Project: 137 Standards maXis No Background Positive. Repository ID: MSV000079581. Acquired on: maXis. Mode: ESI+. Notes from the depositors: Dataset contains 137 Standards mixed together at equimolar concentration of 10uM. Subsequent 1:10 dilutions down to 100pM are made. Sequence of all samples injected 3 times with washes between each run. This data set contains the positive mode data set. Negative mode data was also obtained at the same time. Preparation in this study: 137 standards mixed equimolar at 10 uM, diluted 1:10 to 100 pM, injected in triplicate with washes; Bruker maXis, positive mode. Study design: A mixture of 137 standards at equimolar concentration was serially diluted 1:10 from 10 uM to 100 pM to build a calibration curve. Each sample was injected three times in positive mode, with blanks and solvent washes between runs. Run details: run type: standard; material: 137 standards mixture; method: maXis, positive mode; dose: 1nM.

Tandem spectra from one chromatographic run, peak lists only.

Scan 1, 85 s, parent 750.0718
mz:61.0099 | rel:10.2
mz:129.0519 | rel:100.0
mz:130.0566 | rel:16.3
mz:131.1562 | rel:9.3
mz:132.9082 | rel:9.9
mz:135.0043 | rel:10.4
mz:148.9786 | rel:7.5
mz:151.0018 | rel:7.8
mz:161.1457 | rel:12.3
mz:227.0273 | rel:7.5
mz:273.0324 | rel:7.5
mz:300.9287 | rel:8.6
mz:338.8750 | rel:9.6
mz:375.0361 | rel:8.0
mz:400.2028 | rel:7.8
mz:431.1009 | rel:8.0
mz:434.5046 | rel:10.5
mz:438.9872 | rel:7.7
mz:444.8378 | rel:8.3
mz:464.7964 | rel:8.5
mz:498.9024 | rel:9.3
mz:534.0779 | rel:9.1
mz:558.9440 | rel:8.9
mz:602.0145 | rel:7.5
mz:615.2998 | rel:8.6
mz:644.0046 | rel:12.1
mz:689.0662 | rel:8.3
mz:692.9645 | rel:12.1

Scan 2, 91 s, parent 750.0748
mz:100.0843 | rel:7.6
mz:128.0827 | rel:7.6
mz:129.0520 | rel:100.0
mz:130.1590 | rel:8.9
mz:131.0549 | rel:7.6
mz:132.9906 | rel:8.7
mz:148.9773 | rel:8.3
mz:150.9749 | rel:7.9
mz:251.0927 | rel:7.5
mz:329.8819 | rel:7.5
mz:345.0139 | rel:7.0
mz:379.2442 | rel:7.7
mz:384.0131 | rel:7.9
mz:390.9314 | rel:8.8
mz:486.8059 | rel:6.8
mz:489.8854 | rel:7.5
mz:520.6884 | rel:8.8
mz:540.0070 | rel:8.1
mz:588.8394 | rel:8.1
mz:602.0187 | rel:10.4
mz:612.8320 | rel:7.2
mz:636.9272 | rel:8.0
mz:644.0195 | rel:9.5
mz:650.7228 | rel:8.1
mz:651.0017 | rel:7.3
mz:651.9607 | rel:8.4
mz:659.9695 | rel:7.5
mz:729.9388 | rel:7.7

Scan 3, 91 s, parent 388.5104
mz:101.0602 | rel:31.8
mz:111.0453 | rel:20.1
mz:115.9561 | rel:11.8
mz:129.0564 | rel:12.1
mz:136.9329 | rel:11.6
mz:149.0234 | rel:100.0
mz:171.1431 | rel:14.2
mz:183.0085 | rel:14.7
mz:187.0103 | rel:12.6
mz:202.9658 | rel:14.9
mz:223.0603 | rel:23.9
mz:227.0334 | rel:11.8
mz:241.0581 | rel:11.8
mz:242.9229 | rel:14.5
mz:256.9574 | rel:16.6
mz:270.0842 | rel:11.6
mz:275.0333 | rel:10.9
mz:281.0529 | rel:15.4
mz:286.9491 | rel:10.4
mz:309.1573 | rel:10.4
mz:310.9951 | rel:10.4
mz:325.1904 | rel:12.8
mz:329.8349 | rel:11.1
mz:333.8401 | rel:11.4
mz:345.2060 | rel:10.4
mz:355.2356 | rel:12.1
mz:359.2403 | rel:10.7
mz:360.2552 | rel:12.3

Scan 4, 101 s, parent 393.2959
mz:91.0557 | rel:10.8
mz:93.0316 | rel:9.1
mz:139.9832 | rel:13.6
mz:140.9964 | rel:8.1
mz:149.0241 | rel:100.0
mz:151.0348 | rel:8.4
mz:159.1156 | rel:7.8
mz:165.1346 | rel:7.7
mz:167.0292 | rel:9.6
mz:167.0947 | rel:8.8
mz:196.9865 | rel:8.4
mz:201.0165 | rel:10.4
mz:206.0332 | rel:7.9
mz:246.9050 | rel:7.7
mz:251.1085 | rel:9.1
mz:281.1196 | rel:9.8
mz:281.1746 | rel:7.7
mz:285.9608 | rel:7.5
mz:289.1624 | rel:9.1
mz:309.1542 | rel:13.9
mz:327.1611 | rel:13.8
mz:328.8501 | rel:8.2
mz:329.1713 | rel:11.9
mz:347.1826 | rel:12.5
mz:357.2129 | rel:10.9
mz:365.2022 | rel:9.5
mz:376.7628 | rel:9.9
mz:393.2965 | rel:24.1

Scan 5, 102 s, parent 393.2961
mz:130.9901 | rel:5.4
mz:146.8197 | rel:5.5
mz:149.0233 | rel:100.0
mz:151.0278 | rel:5.3
mz:159.0130 | rel:6.2
mz:171.1353 | rel:5.3
mz:178.9728 | rel:5.8
mz:189.1614 | rel:5.6
mz:193.0555 | rel:7.4
mz:197.0228 | rel:5.8
mz:199.0201 | rel:5.9
mz:205.0129 | rel:5.4
mz:209.0282 | rel:5.5
mz:215.0467 | rel:5.4
mz:239.0530 | rel:6.1
mz:258.9593 | rel:5.5
mz:282.9856 | rel:5.9
mz:285.1100 | rel:6.0
mz:296.9417 | rel:5.7
mz:305.1402 | rel:8.8
mz:308.7798 | rel:5.9
mz:309.1435 | rel:7.0
mz:310.1572 | rel:6.7
mz:312.1671 | rel:5.6
mz:345.1912 | rel:12.0
mz:347.1789 | rel:5.9
mz:382.1765 | rel:5.6
mz:393.2960 | rel:11.3

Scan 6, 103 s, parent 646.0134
mz:142.9624 | rel:7.8
mz:154.9480 | rel:8.6
mz:213.0312 | rel:11.4
mz:238.9331 | rel:9.1
mz:253.1381 | rel:8.3
mz:298.8700 | rel:11.1
mz:303.8740 | rel:8.3
mz:334.9779 | rel:6.8
mz:341.2395 | rel:8.6
mz:345.8416 | rel:8.1
mz:372.9256 | rel:6.9
mz:375.1593 | rel:7.2
mz:385.8654 | rel:8.9
mz:409.9773 | rel:6.3
mz:410.8915 | rel:8.0
mz:411.9803 | rel:8.6
mz:436.8075 | rel:6.9
mz:462.8699 | rel:7.8
mz:496.7778 | rel:6.5
mz:535.7975 | rel:6.2
mz:538.7558 | rel:8.9
mz:540.7233 | rel:6.8
mz:541.2087 | rel:6.3
mz:602.0237 | rel:6.9
mz:613.8510 | rel:6.6
mz:622.0245 | rel:7.8
mz:627.4604 | rel:7.5
mz:644.0107 | rel:100.0

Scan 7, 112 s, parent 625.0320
mz:331.9547 | rel:4.0
mz:351.9580 | rel:3.0
mz:393.9693 | rel:4.0
mz:455.9854 | rel:4.4
mz:475.9903 | rel:3.8
mz:477.9886 | rel:6.5
mz:540.0056 | rel:19.5
mz:541.0081 | rel:3.1
mz:558.0170 | rel:4.8
mz:622.0289 | rel:100.0
mz:623.0304 | rel:33.4

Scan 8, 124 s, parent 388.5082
mz:111.0498 | rel:11.0
mz:112.0462 | rel:10.7
mz:121.0281 | rel:10.0
mz:121.1112 | rel:7.3
mz:129.0546 | rel:10.0
mz:133.9714 | rel:10.3
mz:144.9875 | rel:8.3
mz:146.1123 | rel:8.9
mz:147.1233 | rel:7.9
mz:149.0222 | rel:100.0
mz:151.9707 | rel:8.8
mz:152.9599 | rel:7.6
mz:154.0187 | rel:9.7
mz:157.0211 | rel:10.7
mz:179.0659 | rel:8.9
mz:179.9875 | rel:7.1
mz:225.0487 | rel:16.5
mz:233.1424 | rel:7.9
mz:237.1235 | rel:8.9
mz:267.0575 | rel:8.2
mz:286.0035 | rel:8.2
mz:307.1331 | rel:8.3
mz:309.1978 | rel:9.7
mz:315.2160 | rel:6.9
mz:317.0151 | rel:7.3
mz:323.2395 | rel:8.2
mz:336.8506 | rel:9.2
mz:344.3458 | rel:7.1

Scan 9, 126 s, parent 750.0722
mz:54.0570 | rel:10.5
mz:127.0588 | rel:8.5
mz:129.0519 | rel:100.0
mz:130.0538 | rel:17.5
mz:130.1564 | rel:9.6
mz:147.0775 | rel:9.6
mz:148.9786 | rel:9.4
mz:251.0297 | rel:8.9
mz:393.2932 | rel:16.8
mz:407.8587 | rel:9.4
mz:411.9721 | rel:8.9
mz:475.8459 | rel:8.7
mz:486.9286 | rel:8.5
mz:494.7063 | rel:11.6
mz:500.7023 | rel:9.8
mz:545.9129 | rel:9.2
mz:546.9166 | rel:10.3
mz:562.1115 | rel:11.2
mz:563.1300 | rel:8.3
mz:585.3134 | rel:9.6
mz:589.8768 | rel:10.7
mz:599.6846 | rel:8.1
mz:602.0206 | rel:12.1
mz:644.0125 | rel:9.9
mz:645.0200 | rel:9.4
mz:659.0096 | rel:8.5
mz:706.0297 | rel:8.7
mz:711.9145 | rel:8.5

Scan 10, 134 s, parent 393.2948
mz:95.0868 | rel:11.4
mz:116.9665 | rel:8.9
mz:117.0934 | rel:11.5
mz:121.0273 | rel:8.6
mz:137.0120 | rel:8.6
mz:149.0221 | rel:100.0
mz:150.0268 | rel:26.5
mz:151.0262 | rel:8.5
mz:151.1044 | rel:9.6
mz:151.1313 | rel:8.5
mz:165.0350 | rel:11.1
mz:185.0364 | rel:9.3
mz:190.9977 | rel:9.2
mz:209.0486 | rel:9.2
mz:233.0666 | rel:10.9
mz:243.1087 | rel:8.0
mz:262.9509 | rel:10.2
mz:267.1021 | rel:13.1
mz:283.1329 | rel:8.9
mz:292.9132 | rel:8.7
mz:306.8197 | rel:9.3
mz:325.8575 | rel:8.0
mz:327.1600 | rel:8.3
mz:329.1853 | rel:11.1
mz:331.1713 | rel:8.2
mz:345.1934 | rel:8.0
mz:347.1934 | rel:10.8
mz:393.2968 | rel:27.8

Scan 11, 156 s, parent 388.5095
mz:101.0613 | rel:29.0
mz:105.9902 | rel:13.0
mz:115.9635 | rel:10.1
mz:129.0555 | rel:28.8
mz:141.0058 | rel:11.6
mz:141.1239 | rel:10.1
mz:145.0139 | rel:14.9
mz:145.1049 | rel:10.1
mz:148.9520 | rel:11.6
mz:149.0226 | rel:100.0
mz:159.0079 | rel:10.4
mz:180.9784 | rel:13.9
mz:192.0710 | rel:10.6
mz:205.0557 | rel:12.0
mz:213.8910 | rel:10.8
mz:214.9623 | rel:13.5
mz:223.0552 | rel:12.8
mz:226.0012 | rel:10.6
mz:254.8935 | rel:10.8
mz:265.1962 | rel:11.2
mz:278.1511 | rel:11.2
mz:309.2028 | rel:13.5
mz:310.8759 | rel:12.4
mz:325.9940 | rel:11.6
mz:356.2255 | rel:12.4
mz:367.1247 | rel:11.4
mz:376.3232 | rel:11.2
mz:386.2643 | rel:19.0

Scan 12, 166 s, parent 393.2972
mz:122.0671 | rel:10.5
mz:136.1175 | rel:7.5
mz:139.9831 | rel:9.4
mz:140.9963 | rel:7.6
mz:141.0551 | rel:8.7
mz:149.0235 | rel:100.0
mz:150.0262 | rel:13.1
mz:155.9369 | rel:8.7
mz:158.1016 | rel:8.2
mz:173.0755 | rel:8.2
mz:187.0456 | rel:9.4
mz:191.8998 | rel:9.7
mz:193.0529 | rel:7.5
mz:214.9971 | rel:7.7
mz:217.0804 | rel:7.9
mz:235.1227 | rel:10.7
mz:245.9843 | rel:7.7
mz:248.9928 | rel:8.2
mz:271.9035 | rel:10.0
mz:296.9656 | rel:7.5
mz:307.1376 | rel:11.4
mz:309.1604 | rel:12.1
mz:310.1646 | rel:8.7
mz:311.1646 | rel:12.8
mz:327.1577 | rel:14.9
mz:329.1785 | rel:7.6
mz:347.1895 | rel:9.6
mz:393.2935 | rel:12.4

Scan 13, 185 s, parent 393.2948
mz:98.9552 | rel:12.5
mz:109.0990 | rel:8.7
mz:121.0271 | rel:10.9
mz:126.9669 | rel:8.9
mz:149.0228 | rel:100.0
mz:150.0238 | rel:10.6
mz:155.1386 | rel:8.4
mz:159.0880 | rel:8.4
mz:163.0312 | rel:9.9
mz:167.0383 | rel:10.9
mz:174.9847 | rel:9.1
mz:180.0008 | rel:9.9
mz:185.0121 | rel:11.6
mz:208.1329 | rel:9.2
mz:221.9135 | rel:9.9
mz:235.9190 | rel:9.1
mz:245.0778 | rel:11.4
mz:255.1187 | rel:9.2
mz:258.0419 | rel:10.6
mz:277.0976 | rel:11.1
mz:295.1971 | rel:8.7
mz:303.1536 | rel:12.9
mz:319.8957 | rel:9.2
mz:325.1553 | rel:17.2
mz:329.1770 | rel:9.7
mz:374.8397 | rel:10.6
mz:389.0430 | rel:9.6
mz:393.2927 | rel:14.4

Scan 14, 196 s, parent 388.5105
mz:101.0593 | rel:12.2
mz:109.0991 | rel:13.0
mz:111.0419 | rel:12.4
mz:117.9577 | rel:15.4
mz:127.9906 | rel:11.3
mz:133.9670 | rel:13.9
mz:136.9749 | rel:22.0
mz:143.0053 | rel:13.7
mz:145.0155 | rel:13.2
mz:149.0219 | rel:100.0
mz:161.0373 | rel:12.6
mz:165.0785 | rel:12.4
mz:169.0535 | rel:13.7
mz:170.1668 | rel:12.2
mz:170.9066 | rel:12.8
mz:173.0287 | rel:19.0
mz:176.1096 | rel:14.3
mz:185.1204 | rel:13.2
mz:215.0440 | rel:11.5
mz:220.0635 | rel:11.7
mz:235.9650 | rel:12.4
mz:243.9466 | rel:11.3
mz:251.0803 | rel:13.2
mz:286.8651 | rel:11.7
mz:297.1684 | rel:12.6
mz:309.2029 | rel:20.9
mz:327.2085 | rel:12.8
mz:360.3384 | rel:13.5

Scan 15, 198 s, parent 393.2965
mz:80.9498 | rel:11.8
mz:93.0681 | rel:8.9
mz:116.9660 | rel:10.1
mz:121.0312 | rel:8.3
mz:130.9787 | rel:8.0
mz:131.0971 | rel:10.6
mz:142.9554 | rel:9.3
mz:149.0235 | rel:100.0
mz:150.0292 | rel:8.9
mz:151.0410 | rel:19.4
mz:167.0356 | rel:8.6
mz:203.0594 | rel:8.6
mz:220.9995 | rel:9.6
mz:227.0543 | rel:12.4
mz:249.1028 | rel:9.9
mz:251.2283 | rel:8.3
mz:256.1487 | rel:9.5
mz:305.1299 | rel:10.1
mz:307.1390 | rel:8.6
mz:311.1680 | rel:12.1
mz:327.1591 | rel:14.0
mz:327.1940 | rel:10.4
mz:329.1824 | rel:13.0
mz:335.1564 | rel:9.8
mz:341.1515 | rel:8.5
mz:347.1861 | rel:10.6
mz:348.1858 | rel:9.0
mz:393.3019 | rel:26.1

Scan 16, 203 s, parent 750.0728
mz:121.1178 | rel:6.6
mz:127.0745 | rel:8.2
mz:129.0505 | rel:100.0
mz:129.0723 | rel:8.4
mz:130.0544 | rel:22.2
mz:148.9750 | rel:6.8
mz:218.9209 | rel:7.5
mz:259.0093 | rel:7.2
mz:332.9363 | rel:8.2
mz:350.0875 | rel:7.1
mz:360.9384 | rel:8.8
mz:386.9208 | rel:6.5
mz:396.2279 | rel:6.6
mz:405.0493 | rel:7.6
mz:438.8082 | rel:8.4
mz:440.8386 | rel:6.8
mz:452.9329 | rel:7.1
mz:516.0220 | rel:6.3
mz:534.7766 | rel:8.6
mz:580.7535 | rel:6.5
mz:611.8677 | rel:7.2
mz:617.9557 | rel:6.5
mz:631.0808 | rel:7.3
mz:644.0057 | rel:7.5
mz:691.2127 | rel:7.9
mz:701.9526 | rel:7.1
mz:709.9335 | rel:6.8
mz:729.9296 | rel:10.1

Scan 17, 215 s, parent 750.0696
mz:128.0828 | rel:8.8
mz:129.0521 | rel:100.0
mz:130.0510 | rel:8.2
mz:132.9908 | rel:12.2
mz:148.9811 | rel:9.0
mz:154.9753 | rel:8.2
mz:162.0100 | rel:9.3
mz:211.0629 | rel:8.7
mz:238.9025 | rel:7.7
mz:247.8682 | rel:8.1
mz:277.1640 | rel:7.9
mz:309.2064 | rel:9.0
mz:334.9017 | rel:9.6
mz:336.9311 | rel:8.7
mz:399.2651 | rel:9.5
mz:402.8560 | rel:7.9
mz:419.2958 | rel:8.1
mz:424.8583 | rel:7.7
mz:452.9204 | rel:8.2
mz:470.9198 | rel:8.1
mz:486.6965 | rel:8.4
mz:487.0079 | rel:10.6
mz:497.4429 | rel:8.4
mz:519.9857 | rel:9.2
mz:529.8920 | rel:9.8
mz:602.0175 | rel:9.8
mz:622.2133 | rel:9.0
mz:644.0092 | rel:8.4

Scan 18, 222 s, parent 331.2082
mz:105.0346 | rel:6.6
mz:133.1032 | rel:5.3
mz:141.0059 | rel:3.7
mz:142.0749 | rel:4.8
mz:150.0921 | rel:4.2
mz:154.8615 | rel:4.5
mz:160.9541 | rel:3.7
mz:169.9490 | rel:4.0
mz:171.0184 | rel:4.2
mz:172.1172 | rel:4.2
mz:173.0470 | rel:4.4
mz:185.9571 | rel:3.6
mz:187.0240 | rel:7.9
mz:191.0033 | rel:5.4
mz:205.0675 | rel:5.1
mz:207.9668 | rel:3.9
mz:219.0652 | rel:4.9
mz:221.1060 | rel:4.9
mz:225.9326 | rel:4.3
mz:226.2375 | rel:3.7
mz:246.8645 | rel:3.9
mz:247.1551 | rel:4.6
mz:253.1636 | rel:4.3
mz:276.8993 | rel:7.4
mz:281.2631 | rel:4.7
mz:295.1960 | rel:10.6
mz:329.1934 | rel:14.3
mz:331.2094 | rel:100.0

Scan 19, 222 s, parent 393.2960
mz:90.0437 | rel:8.4
mz:97.0803 | rel:9.2
mz:102.0168 | rel:7.9
mz:116.9816 | rel:7.6
mz:118.9811 | rel:7.5
mz:121.0982 | rel:7.7
mz:149.0230 | rel:100.0
mz:150.0243 | rel:13.5
mz:151.0215 | rel:8.8
mz:160.9743 | rel:8.0
mz:163.0542 | rel:10.5
mz:195.1023 | rel:7.5
mz:197.8523 | rel:8.0
mz:204.0862 | rel:8.0
mz:209.0547 | rel:8.7
mz:209.1237 | rel:7.7
mz:217.9984 | rel:8.3
mz:226.8791 | rel:9.7
mz:272.1497 | rel:7.5
mz:307.1370 | rel:10.8
mz:318.9971 | rel:7.3
mz:325.1387 | rel:11.5
mz:328.9692 | rel:7.7
mz:329.1784 | rel:17.5
mz:330.1963 | rel:9.6
mz:355.9443 | rel:8.0
mz:373.2099 | rel:8.3
mz:393.2950 | rel:23.0

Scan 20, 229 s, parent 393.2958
mz:97.0646 | rel:11.6
mz:110.9528 | rel:9.8
mz:128.0647 | rel:10.0
mz:133.0825 | rel:10.3
mz:135.1175 | rel:10.1
mz:140.9988 | rel:9.3
mz:141.0200 | rel:9.3
mz:149.0223 | rel:100.0
mz:160.0348 | rel:9.5
mz:167.0356 | rel:9.6
mz:178.9968 | rel:10.3
mz:190.9236 | rel:10.1
mz:193.0059 | rel:9.5
mz:226.0281 | rel:9.5
mz:233.1730 | rel:9.8
mz:256.1041 | rel:9.5
mz:278.8643 | rel:13.0
mz:291.2045 | rel:10.8
mz:311.1751 | rel:10.4
mz:313.2253 | rel:13.2
mz:325.1556 | rel:13.5
mz:329.1751 | rel:10.1
mz:334.9271 | rel:10.1
mz:347.1892 | rel:11.1
mz:348.2010 | rel:10.8
mz:353.1328 | rel:10.1
mz:365.1864 | rel:14.0
mz:393.2965 | rel:27.4

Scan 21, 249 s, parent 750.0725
mz:129.0516 | rel:100.0
mz:130.0580 | rel:9.9
mz:191.0336 | rel:9.7
mz:229.9815 | rel:9.0
mz:254.1419 | rel:7.9
mz:278.9574 | rel:8.0
mz:286.1215 | rel:10.5
mz:297.0755 | rel:9.6
mz:302.9151 | rel:12.6
mz:385.2453 | rel:8.0
mz:392.7852 | rel:8.0
mz:396.0146 | rel:8.8
mz:425.2150 | rel:8.2
mz:484.9133 | rel:11.2
mz:494.7112 | rel:8.5
mz:495.2817 | rel:8.0
mz:522.9911 | rel:8.2
mz:540.0085 | rel:8.0
mz:543.2598 | rel:8.5
mz:560.8873 | rel:8.0
mz:582.0103 | rel:9.3
mz:622.0244 | rel:9.4
mz:624.4468 | rel:11.2
mz:644.0226 | rel:10.3
mz:644.0768 | rel:10.3
mz:680.6337 | rel:8.5
mz:727.8535 | rel:9.3
mz:747.9359 | rel:8.0

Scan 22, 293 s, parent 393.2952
mz:93.1295 | rel:14.3
mz:101.1013 | rel:10.7
mz:109.0970 | rel:11.5
mz:130.1519 | rel:11.2
mz:149.0226 | rel:100.0
mz:149.0630 | rel:12.3
mz:150.0288 | rel:16.3
mz:152.9946 | rel:13.2
mz:170.9768 | rel:13.2
mz:194.9523 | rel:9.8
mz:200.9854 | rel:11.3
mz:229.9390 | rel:10.3
mz:236.9095 | rel:11.3
mz:247.9361 | rel:10.8
mz:261.1329 | rel:12.0
mz:263.0865 | rel:10.5
mz:277.1177 | rel:11.0
mz:282.1740 | rel:13.2
mz:305.1196 | rel:11.7
mz:306.1205 | rel:10.7
mz:307.1347 | rel:11.0
mz:322.9003 | rel:11.0
mz:327.1594 | rel:24.2
mz:335.1637 | rel:10.3
mz:345.1738 | rel:11.0
mz:362.1444 | rel:10.8
mz:391.2582 | rel:12.2
mz:393.2950 | rel:24.2

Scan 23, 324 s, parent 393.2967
mz:102.1313 | rel:13.7
mz:122.0275 | rel:13.3
mz:132.9588 | rel:14.1
mz:135.0090 | rel:11.5
mz:145.0205 | rel:12.8
mz:149.0229 | rel:100.0
mz:150.0260 | rel:12.4
mz:189.9797 | rel:11.1
mz:197.0453 | rel:11.8
mz:232.0392 | rel:10.7
mz:239.2438 | rel:12.8
mz:240.0255 | rel:12.9
mz:252.9170 | rel:12.2
mz:256.9608 | rel:11.1
mz:259.9265 | rel:14.8
mz:265.0992 | rel:13.7
mz:307.1422 | rel:11.1
mz:309.1534 | rel:24.0
mz:311.1728 | rel:14.1
mz:315.8909 | rel:12.8
mz:316.8633 | rel:10.7
mz:328.1657 | rel:11.5
mz:329.1739 | rel:15.0
mz:332.2224 | rel:11.1
mz:347.1893 | rel:30.3
mz:365.2155 | rel:11.5
mz:374.4323 | rel:14.6
mz:393.2952 | rel:20.3

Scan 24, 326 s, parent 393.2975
mz:101.0553 | rel:13.8
mz:135.1130 | rel:11.7
mz:140.9930 | rel:12.8
mz:146.9547 | rel:17.4
mz:149.0224 | rel:100.0
mz:151.0288 | rel:12.3
mz:151.1143 | rel:11.5
mz:163.0237 | rel:14.5
mz:163.0491 | rel:11.7
mz:165.0377 | rel:14.9
mz:167.0305 | rel:24.0
mz:170.9950 | rel:12.3
mz:202.9716 | rel:13.6
mz:233.0425 | rel:11.7
mz:243.0129 | rel:12.5
mz:265.9446 | rel:11.7
mz:267.1292 | rel:11.3
mz:268.8638 | rel:12.3
mz:281.1782 | rel:12.5
mz:295.1223 | rel:12.8
mz:297.9396 | rel:11.5
mz:309.1435 | rel:15.7
mz:311.8653 | rel:12.5
mz:329.1748 | rel:18.1
mz:332.2078 | rel:12.3
mz:338.7947 | rel:12.5
mz:347.1841 | rel:44.9
mz:393.2943 | rel:39.8

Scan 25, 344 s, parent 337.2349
mz:126.9850 | rel:2.7
mz:127.0365 | rel:3.7
mz:129.0533 | rel:2.6
mz:132.9863 | rel:3.1
mz:136.1154 | rel:3.4
mz:145.1026 | rel:2.7
mz:149.9436 | rel:5.9
mz:159.1258 | rel:3.8
mz:178.0274 | rel:2.7
mz:203.0679 | rel:3.3
mz:211.1322 | rel:2.7
mz:219.8662 | rel:2.8
mz:224.8462 | rel:3.1
mz:226.9317 | rel:2.8
mz:236.9250 | rel:3.3
mz:247.1207 | rel:2.6
mz:257.1392 | rel:2.7
mz:273.0195 | rel:3.0
mz:273.1903 | rel:2.8
mz:276.0927 | rel:2.8
mz:279.1301 | rel:2.9
mz:280.0708 | rel:2.7
mz:284.8585 | rel:2.8
mz:293.0325 | rel:2.9
mz:303.1158 | rel:3.1
mz:306.8339 | rel:2.9
mz:319.2227 | rel:3.5
mz:337.2349 | rel:100.0

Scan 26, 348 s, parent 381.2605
mz:115.9818 | rel:4.3
mz:123.0111 | rel:3.7
mz:157.1084 | rel:2.9
mz:164.9202 | rel:3.6
mz:166.9999 | rel:3.2
mz:167.0382 | rel:2.9
mz:170.9893 | rel:3.1
mz:171.0630 | rel:38.9
mz:172.0677 | rel:11.2
mz:173.0774 | rel:20.8
mz:174.0867 | rel:3.1
mz:183.1162 | rel:3.2
mz:188.9729 | rel:3.0
mz:193.0252 | rel:2.9
mz:209.9754 | rel:3.7
mz:222.8860 | rel:3.1
mz:232.0830 | rel:3.7
mz:249.1279 | rel:3.5
mz:251.1495 | rel:2.9
mz:285.8961 | rel:3.0
mz:293.0695 | rel:3.1
mz:316.1346 | rel:3.0
mz:322.8467 | rel:3.1
mz:333.0416 | rel:2.9
mz:333.1758 | rel:3.1
mz:366.3443 | rel:3.0
mz:379.2443 | rel:3.0
mz:381.2596 | rel:100.0

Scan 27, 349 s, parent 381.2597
mz:54.8993 | rel:3.3
mz:87.0452 | rel:3.3
mz:115.9519 | rel:2.9
mz:125.9499 | rel:3.6
mz:131.0744 | rel:2.6
mz:140.9957 | rel:2.8
mz:148.1936 | rel:3.1
mz:171.0636 | rel:40.7
mz:173.0793 | rel:19.9
mz:173.1306 | rel:3.0
mz:174.0830 | rel:5.2
mz:190.9127 | rel:2.6
mz:191.0539 | rel:3.0
mz:205.9819 | rel:2.8
mz:215.0177 | rel:2.7
mz:215.1081 | rel:2.7
mz:229.9483 | rel:2.8
mz:241.0922 | rel:2.8
mz:251.0992 | rel:2.8
mz:285.8489 | rel:2.9
mz:292.8556 | rel:2.6
mz:305.0501 | rel:2.7
mz:313.2134 | rel:2.8
mz:338.1581 | rel:3.1
mz:341.2347 | rel:4.6
mz:342.2430 | rel:3.4
mz:367.1934 | rel:2.7
mz:381.2602 | rel:100.0

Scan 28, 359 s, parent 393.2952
mz:81.0733 | rel:13.3
mz:116.9860 | rel:10.8
mz:121.0291 | rel:12.4
mz:125.9923 | rel:14.4
mz:135.0828 | rel:11.0
mz:145.0116 | rel:10.8
mz:149.0237 | rel:100.0
mz:156.1432 | rel:12.9
mz:157.0985 | rel:11.5
mz:158.9953 | rel:10.6
mz:172.9999 | rel:10.1
mz:174.9954 | rel:9.9
mz:188.9223 | rel:12.2
mz:203.0113 | rel:11.9
mz:207.0561 | rel:10.8
mz:213.1591 | rel:11.0
mz:225.0609 | rel:9.9
mz:296.1922 | rel:12.9
mz:300.0537 | rel:10.3
mz:307.1356 | rel:14.0
mz:309.1539 | rel:11.7
mz:311.1110 | rel:15.6
mz:311.1671 | rel:17.6
mz:313.1973 | rel:10.1
mz:328.1607 | rel:11.2
mz:347.1812 | rel:18.3
mz:359.2449 | rel:10.1
mz:393.2974 | rel:24.1

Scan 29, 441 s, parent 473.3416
mz:119.0049 | rel:6.0
mz:148.0000 | rel:6.0
mz:155.0157 | rel:6.2
mz:158.9803 | rel:5.7
mz:192.9975 | rel:7.1
mz:196.9837 | rel:5.7
mz:198.8660 | rel:6.0
mz:207.0303 | rel:7.3
mz:208.9138 | rel:5.8
mz:214.9885 | rel:5.3
mz:223.0552 | rel:5.3
mz:228.9244 | rel:6.0
mz:241.2248 | rel:6.9
mz:256.9383 | rel:6.2
mz:284.8550 | rel:5.7
mz:285.9095 | rel:6.3
mz:297.1268 | rel:6.2
mz:306.8372 | rel:6.2
mz:306.9104 | rel:6.2
mz:330.9551 | rel:6.3
mz:343.2217 | rel:5.8
mz:347.7630 | rel:5.6
mz:356.2329 | rel:5.5
mz:383.2188 | rel:5.6
mz:400.8195 | rel:5.4
mz:423.3271 | rel:5.9
mz:454.4192 | rel:6.7
mz:473.3428 | rel:100.0

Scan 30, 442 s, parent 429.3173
mz:58.0376 | rel:4.4
mz:114.0863 | rel:4.1
mz:120.9931 | rel:4.4
mz:125.0923 | rel:4.7
mz:140.9633 | rel:4.5
mz:141.1262 | rel:4.1
mz:143.8885 | rel:5.5
mz:150.9383 | rel:4.8
mz:169.0533 | rel:7.5
mz:177.1319 | rel:4.4
mz:189.9935 | rel:4.7
mz:191.0554 | rel:4.6
mz:200.9966 | rel:4.1
mz:210.8116 | rel:4.7
mz:234.9856 | rel:4.5
mz:245.0499 | rel:4.4
mz:249.1623 | rel:4.7
mz:255.0775 | rel:4.2
mz:264.0319 | rel:4.6
mz:292.9778 | rel:4.3
mz:297.2878 | rel:6.0
mz:317.1992 | rel:4.4
mz:333.0777 | rel:4.2
mz:351.1223 | rel:4.3
mz:353.7945 | rel:5.6
mz:371.1907 | rel:10.6
mz:427.0695 | rel:4.7
mz:429.3177 | rel:100.0
